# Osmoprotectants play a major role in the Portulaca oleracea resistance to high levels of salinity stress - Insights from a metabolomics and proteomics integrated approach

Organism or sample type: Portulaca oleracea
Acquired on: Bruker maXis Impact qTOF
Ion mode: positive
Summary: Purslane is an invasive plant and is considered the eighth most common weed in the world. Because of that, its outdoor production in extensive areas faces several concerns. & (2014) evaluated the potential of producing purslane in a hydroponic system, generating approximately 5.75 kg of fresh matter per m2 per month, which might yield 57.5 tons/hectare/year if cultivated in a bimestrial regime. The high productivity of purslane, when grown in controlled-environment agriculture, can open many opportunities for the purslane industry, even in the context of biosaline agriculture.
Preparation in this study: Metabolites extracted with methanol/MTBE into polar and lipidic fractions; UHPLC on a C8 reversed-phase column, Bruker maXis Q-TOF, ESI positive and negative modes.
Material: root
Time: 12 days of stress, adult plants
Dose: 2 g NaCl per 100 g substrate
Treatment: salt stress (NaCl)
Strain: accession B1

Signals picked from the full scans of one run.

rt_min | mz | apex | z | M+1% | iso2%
2.82 | 399.420 | 5.4e3 | 1 | 36 | -
2.82 | 311.295 | 3.4e3 | - | - | -
2.82 | 421.402 | 2.0e3 | 1 | 43 | -
2.82 | 611.428 | 1.8e3 | 1 | 57 | -
2.83 | 716.523 | 5.6e3 | 1 | 45 | -
2.85 | 795.581 | 3.2e3 | - | - | -
2.86 | 577.447 | 2.4e3 | - | - | -
2.86 | 704.523 | 2.1e3 | 1 | 47 | -
2.87 | 799.532 | 9.8e3 | 1 | 51 | 19
2.87 | 815.507 | 4.3e3 | 1 | 56 | 36
2.87 | 794.578 | 6.5e3 | - | - | -
2.87 | 730.538 | 2.3e3 | - | - | -
2.89 | 449.376 | 6.1e3 | 1 | 32 | -
2.89 | 465.349 | 5.7e3 | 1 | 32 | -
2.90 | 409.383 | 4.7e3 | 1 | 41 | -
2.91 | 941.609 | 2.1e3 | - | - | -
2.91 | 618.406 | 1.7e3 | - | - | -
2.92 | 558.525 | 2.7e3 | - | - | -
2.92 | 1191.843 | 1.9e3 | - | - | -
2.92 | 735.404 | 1.7e3 | 1 | 62 | -
2.93 | 615.403 | 3.0e4 | 1 | 40 | -
2.93 | 594.474 | 2.3e4 | 1 | 42 | 12
2.93 | 1175.868 | 9.0e3 | 1 | 77 | 44
2.94 | 397.384 | 6.5e4 | 1 | 31 | 6
2.94 | 599.429 | 5.5e4 | 1 | 40 | 10
2.94 | 667.416 | 2.7e3 | 1 | 58 | -
2.95 | 939.602 | 8.5e3 | 1 | 65 | -
2.95 | 934.647 | 6.9e3 | 1 | 60 | 25
2.95 | 547.433 | 2.5e3 | - | - | -
2.95 | 559.436 | 2.3e3 | 1 | 35 | -
2.96 | 617.406 | 4.9e3 | - | - | -
2.96 | 718.537 | 2.1e3 | - | - | -
2.97 | 413.342 | 4.5e3 | 1 | 44 | -
2.98 | 430.377 | 2.5e3 | - | - | -
3.00 | 425.342 | 1.1e4 | 1 | 34 | -
3.00 | 437.341 | 2.1e3 | - | - | -
3.01 | 429.373 | 6.3e3 | - | - | -
3.01 | 415.358 | 8.5e3 | 1 | 39 | -
3.01 | 453.315 | 2.1e3 | 1 | 40 | -
3.01 | 592.458 | 2.0e3 | 1 | 58 | -
3.02 | 613.387 | 3.8e3 | 1 | 53 | -
3.02 | 597.413 | 3.7e3 | 1 | 56 | -
3.03 | 469.365 | 3.2e3 | - | - | -
3.05 | 427.358 | 2.4e4 | 1 | 32 | -
3.06 | 449.340 | 4.7e3 | 1 | 36 | -
3.06 | 465.314 | 3.9e3 | - | - | -
3.06 | 714.507 | 3.8e3 | 1 | 57 | -
3.11 | 756.554 | 3.5e4 | 1 | 46 | 14
3.11 | 778.537 | 2.4e3 | - | - | -
3.11 | 740.523 | 8.2e3 | 1 | 49 | -
3.12 | 762.505 | 1.7e3 | - | - | -
3.16 | 601.446 | 1.7e3 | - | - | -
3.17 | 782.570 | 8.4e4 | 1 | 48 | 14
3.18 | 804.552 | 6.1e3 | 1 | 50 | -
3.19 | 692.522 | 2.5e3 | 1 | 59 | -
3.21 | 744.554 | 4.0e3 | 1 | 65 | 19
3.24 | 797.595 | 2.6e3 | 1 | 37 | -
3.26 | 465.392 | 3.2e3 | - | - | -
3.26 | 483.346 | 1.7e3 | 1 | 38 | -
3.26 | 469.330 | 3.2e3 | - | - | -
3.27 | 796.594 | 4.0e3 | - | - | -
3.28 | 801.549 | 7.3e3 | 1 | 56 | 23
3.28 | 817.524 | 4.3e3 | 1 | 57 | 29
3.28 | 461.366 | 3.0e3 | 1 | 34 | -
3.29 | 429.374 | 5.3e3 | 1 | 37 | -
3.29 | 481.366 | 1.8e3 | - | - | -
3.31 | 443.411 | 2.8e3 | - | - | -
3.43 | 718.534 | 4.5e3 | 1 | 39 | 22
3.43 | 425.436 | 4.4e3 | - | - | -
3.43 | 495.417 | 1.8e3 | - | - | -
3.44 | 465.393 | 2.9e3 | - | - | -
3.44 | 480.448 | 1.7e3 | - | - | -
3.44 | 442.462 | 1.7e3 | - | - | -
3.46 | 479.444 | 3.1e3 | - | - | -
3.46 | 550.629 | 2.0e3 | - | - | -
3.46 | 443.410 | 1.9e3 | - | - | -
3.48 | 426.440 | 1.8e3 | - | - | -
3.50 | 738.505 | 3.2e3 | - | - | -
3.51 | 716.523 | 1.8e4 | 1 | 46 | -
3.51 | 760.487 | 1.9e3 | 1 | 59 | -
3.52 | 481.366 | 1.8e3 | - | - | -
3.52 | 739.509 | 1.7e3 | - | - | -
3.55 | 409.441 | 3.8e3 | 1 | 41 | -
3.55 | 796.526 | 2.0e3 | - | - | -
3.56 | 759.574 | 7.1e4 | - | - | -
3.56 | 427.452 | 2.6e4 | 1 | 34 | 7
3.56 | 465.403 | 4.6e3 | 1 | 37 | -
3.56 | 449.434 | 1.1e4 | 1 | 32 | 9
3.56 | 916.526 | 2.7e3 | - | - | -
3.56 | 848.539 | 2.5e3 | 1 | 69 | -
3.58 | 780.552 | 9.6e3 | 1 | 54 | -
3.59 | 758.571 | 1.7e5 | - | - | -
3.59 | 760.577 | 1.9e4 | 1 | 24 | -
3.59 | 917.530 | 1.9e3 | - | - | -
3.62 | 742.538 | 2.0e3 | 1 | 52 | -
3.66 | 587.559 | 1.7e3 | - | - | -
3.66 | 586.556 | 2.7e3 | - | - | -
3.67 | 967.633 | 2.4e3 | 1 | 55 | -
3.67 | 962.677 | 1.8e3 | 1 | 85 | -
3.69 | 786.592 | 3.7e3 | 1 | 31 | -
3.70 | 777.549 | 3.2e3 | 1 | 52 | 23
3.71 | 772.593 | 1.9e3 | 1 | 54 | -
3.71 | 793.523 | 1.7e3 | - | - | -
3.71 | 641.475 | 3.0e3 | - | - | -
3.71 | 806.567 | 1.7e3 | - | - | -
3.73 | 784.585 | 2.4e4 | 1 | 58 | -
3.73 | 587.468 | 4.0e3 | 1 | 52 | -
3.74 | 642.476 | 1.7e3 | - | - | -
3.75 | 575.467 | 2.1e3 | 1 | 51 | -
3.75 | 597.448 | 1.8e3 | 1 | 46 | -
3.92 | 468.337 | 4.2e3 | - | - | -
3.93 | 470.335 | 1.7e3 | - | - | -
3.94 | 452.363 | 2.1e3 | - | - | -
3.96 | 430.380 | 1.3e4 | - | - | -
3.96 | 429.373 | 1.0e4 | - | - | -
3.96 | 471.796 | 3.2e3 | - | - | -
3.96 | 489.807 | 2.8e3 | - | - | -
3.96 | 1521.973 | 2.3e3 | - | - | -
3.96 | 379.014 | 1.8e3 | - | - | -
3.96 | 453.785 | 1.7e3 | - | - | -
3.97 | 772.585 | 3.9e3 | - | - | -
4.00 | 431.388 | 8.7e3 | 1 | 35 | -
4.01 | 469.330 | 3.6e3 | - | - | -
4.01 | 327.008 | 1.7e3 | - | - | -
4.03 | 441.431 | 2.7e3 | - | - | -
4.04 | 773.588 | 2.6e3 | - | - | -
4.04 | 817.659 | 2.2e3 | - | - | -
4.05 | 654.457 | 2.3e3 | - | - | -
4.06 | 734.570 | 3.7e3 | 1 | 59 | 23
4.06 | 445.368 | 1.8e3 | 1 | 45 | -
4.07 | 838.638 | 6.2e3 | - | - | -
4.09 | 816.656 | 4.3e3 | - | - | -
4.10 | 839.642 | 3.8e3 | - | - | -
4.11 | 653.454 | 5.0e3 | - | - | -
4.11 | 632.525 | 4.1e3 | 1 | 49 | -
4.11 | 637.480 | 3.7e3 | 1 | 50 | 20
4.11 | 854.612 | 1.7e3 | - | - | -
4.12 | 718.538 | 2.3e3 | - | - | -
4.12 | 471.441 | 1.9e3 | - | - | -
4.13 | 475.378 | 2.2e3 | - | - | -
4.13 | 457.262 | 1.8e3 | - | - | -
4.16 | 511.376 | 6.5e3 | - | - | -
4.17 | 527.349 | 1.8e3 | 1 | 48 | -
4.18 | 489.395 | 1.2e4 | 1 | 41 | 12
4.18 | 288.922 | 4.4e3 | - | - | -
4.19 | 493.423 | 2.6e3 | - | - | -
4.20 | 512.380 | 3.1e3 | - | - | -
4.21 | 294.939 | 4.2e3 | - | - | -
4.21 | 451.452 | 2.4e3 | - | - | -
4.22 | 760.585 | 1.8e4 | 1 | 54 | -
4.26 | 537.485 | 4.1e3 | - | - | -
4.26 | 465.468 | 2.8e3 | - | - | -
4.29 | 468.478 | 3.0e3 | 1 | 37 | -
4.30 | 393.297 | 1.9e3 | - | - | -
4.31 | 505.460 | 2.0e3 | - | - | -
4.35 | 523.449 | 4.0e3 | 1 | 44 | 17
4.36 | 453.468 | 1.0e4 | 1 | 35 | -
4.36 | 491.422 | 2.9e3 | 1 | 43 | -
4.36 | 435.457 | 2.1e3 | - | - | -
4.37 | 470.494 | 3.9e3 | 1 | 50 | -
4.37 | 744.554 | 2.2e3 | 1 | 52 | -
4.38 | 507.475 | 6.8e3 | 1 | 44 | -
4.38 | 417.446 | 2.2e3 | - | - | -
4.45 | 788.608 | 3.4e3 | - | - | -
4.45 | 472.509 | 2.5e3 | - | - | -
4.46 | 494.440 | 1.9e3 | - | - | -
4.47 | 475.449 | 2.3e3 | - | - | -
4.49 | 786.601 | 2.0e4 | 1 | 55 | -
4.50 | 471.442 | 1.7e3 | - | - | -
4.52 | 437.473 | 3.3e3 | 1 | 41 | -
4.53 | 455.483 | 3.2e4 | 1 | 34 | 8
4.53 | 493.436 | 5.6e3 | - | - | -
4.54 | 477.465 | 1.2e4 | 1 | 33 | 8
4.57 | 701.411 | 9.1e3 | - | - | -
4.57 | 852.656 | 1.7e3 | - | - | -
4.58 | 680.481 | 1.5e4 | 1 | 50 | 15
4.58 | 685.436 | 7.6e3 | 1 | 50 | 14
4.59 | 663.455 | 3.7e4 | 1 | 49 | 12
4.59 | 601.483 | 2.2e3 | - | - | -
4.60 | 702.414 | 4.1e3 | 1 | 48 | -
4.66 | 629.455 | 4.6e3 | 1 | 63 | 28
4.67 | 613.481 | 4.2e3 | 1 | 45 | -
4.67 | 608.525 | 3.4e3 | 1 | 42 | -
4.70 | 615.498 | 2.7e3 | - | - | -
4.70 | 455.410 | 1.7e3 | - | - | -
4.74 | 655.471 | 1.2e4 | 1 | 47 | 19
4.74 | 639.497 | 9.4e3 | 1 | 49 | -
4.74 | 634.541 | 8.9e3 | 1 | 51 | 16
4.74 | 669.507 | 1.7e3 | - | - | -
4.75 | 603.498 | 1.9e3 | 1 | 53 | -
4.75 | 617.513 | 2.0e3 | 1 | 48 | -
4.86 | 457.261 | 1.9e3 | - | - | -
4.87 | 409.348 | 3.0e3 | - | - | -
4.88 | 485.303 | 2.8e3 | - | - | -
4.94 | 471.796 | 1.9e3 | - | - | -
4.98 | 765.611 | 8.5e3 | - | - | -
4.98 | 920.558 | 4.8e3 | - | - | -
5.00 | 762.603 | 4.2e5 | 1 | 40 | 10
5.00 | 852.571 | 5.0e3 | - | - | -
5.00 | 784.583 | 2.1e4 | 1 | 49 | -
